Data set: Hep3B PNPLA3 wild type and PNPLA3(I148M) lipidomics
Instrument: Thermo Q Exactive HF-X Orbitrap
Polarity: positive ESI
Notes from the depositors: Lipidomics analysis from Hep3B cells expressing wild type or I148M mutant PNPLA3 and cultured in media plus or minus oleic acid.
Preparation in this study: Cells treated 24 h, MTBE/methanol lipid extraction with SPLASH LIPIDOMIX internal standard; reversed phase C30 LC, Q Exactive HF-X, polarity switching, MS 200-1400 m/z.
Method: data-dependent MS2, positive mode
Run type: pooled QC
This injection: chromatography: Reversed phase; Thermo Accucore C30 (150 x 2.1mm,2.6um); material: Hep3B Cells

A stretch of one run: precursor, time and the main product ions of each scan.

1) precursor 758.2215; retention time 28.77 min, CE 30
140.1333 745
195.2326 755
244.0431 667
299.0610 900
302.7925 933
335.3748 744
426.3957 746
703.7403 999
706.9053 749
715.7440 759

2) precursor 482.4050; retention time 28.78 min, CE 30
72.0258 323
83.1032 326
133.0860 611
189.1244 365
211.0454 409
211.0662 999
211.0859 367
267.1003 361
302.7994 344
453.2890 437

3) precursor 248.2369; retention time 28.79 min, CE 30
124.0854 153
159.9775 141
179.1558 130
248.2368 999

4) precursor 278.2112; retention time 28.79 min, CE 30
50.4990 260
63.2384 233
79.6733 239
83.8036 232
111.7424 260
164.3271 250
187.5961 250
214.6324 426
214.6446 832
278.2107 999

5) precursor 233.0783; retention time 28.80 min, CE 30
50.9731 331
159.9274 427
195.9873 347
223.1837 372
233.0783 999

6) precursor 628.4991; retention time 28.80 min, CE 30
50.9744 598
88.0491 592
89.0602 743
93.9928 682
108.1436 618
167.9622 630
302.7878 999
463.8239 638
502.0403 670

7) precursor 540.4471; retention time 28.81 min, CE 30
67.9920 655
74.8804 715
89.0600 837
91.9065 620
91.9818 679
149.8916 631
212.9416 732
258.9172 702
275.9826 715
302.7912 999

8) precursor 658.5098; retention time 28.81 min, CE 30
71.9668 521
81.8683 415
86.0043 513
89.0600 835
121.0089 430
133.0858 784
195.1359 447
214.9366 999
214.9472 555
293.2949 433

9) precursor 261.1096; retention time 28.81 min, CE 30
60.9088 231
70.9408 237
121.8840 203
259.2646 239
261.1096 999

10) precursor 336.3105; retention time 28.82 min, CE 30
77.9941 719
97.0868 668
190.0597 692
212.2722 783
214.8191 999
226.1398 656
302.7956 660

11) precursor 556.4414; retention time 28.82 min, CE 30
85.8822 296
89.0601 542
91.9307 291
103.9652 297
201.9842 341
214.0552 999
214.0656 453
302.7890 510
447.1296 332
509.1279 361

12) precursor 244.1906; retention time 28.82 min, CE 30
50.9594 874
55.0208 867
78.1073 867
96.9928 923
132.1192 869
133.9352 999
148.8486 980
